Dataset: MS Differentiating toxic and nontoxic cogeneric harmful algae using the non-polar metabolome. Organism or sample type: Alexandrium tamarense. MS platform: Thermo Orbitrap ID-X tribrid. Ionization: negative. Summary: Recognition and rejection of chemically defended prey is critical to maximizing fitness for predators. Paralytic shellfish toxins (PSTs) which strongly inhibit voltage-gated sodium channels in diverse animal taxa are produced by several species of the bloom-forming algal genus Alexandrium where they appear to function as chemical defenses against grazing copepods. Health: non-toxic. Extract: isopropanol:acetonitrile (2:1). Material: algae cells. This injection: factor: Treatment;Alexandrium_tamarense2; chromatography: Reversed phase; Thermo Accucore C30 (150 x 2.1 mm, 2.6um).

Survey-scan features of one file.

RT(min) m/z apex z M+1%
2.57 830.564 2.8e5 - -
2.57 564.367 2.1e5 - -
2.57 1033.575 1.8e5 - -
2.57 882.559 1.4e5 - -
2.58 876.585 3.2e5 1 75
2.58 1902.036 2.3e5 1 184
2.59 679.442 2.3e5 - -
2.59 615.365 2.1e5 - -
2.59 647.453 2.0e5 - -
2.59 795.435 1.5e5 - -
2.60 529.366 9.3e5 1 26
2.60 869.575 8.5e5 1 42
2.60 963.489 4.9e5 1 66
2.60 479.375 3.5e5 - -
2.60 710.436 3.1e5 - -
2.60 590.427 2.7e5 - -
2.60 792.473 2.5e5 - -
2.60 613.385 2.0e5 - -
2.60 484.365 1.9e5 - -
2.60 708.438 1.8e5 - -
2.60 739.573 1.6e5 - -
2.60 927.511 1.6e5 - -
2.60 684.476 1.5e5 - -
2.60 391.001 1.4e5 - -
2.61 497.422 8.6e5 - -
2.61 767.450 6.9e5 1 54
2.61 553.483 3.8e5 - -
2.61 549.454 3.7e5 - -
2.61 681.531 3.5e5 1 51
2.61 629.380 3.3e5 - -
2.61 1112.923 3.0e5 - -
2.61 653.536 2.7e5 - -
2.61 623.525 2.7e5 - -
2.61 707.547 2.6e5 - -
2.61 737.557 2.1e5 - -
2.61 509.349 2.0e5 - -
2.61 725.557 2.0e5 - -
2.61 708.476 1.8e5 - -
2.61 693.567 1.7e5 - -
2.61 677.536 1.7e5 - -
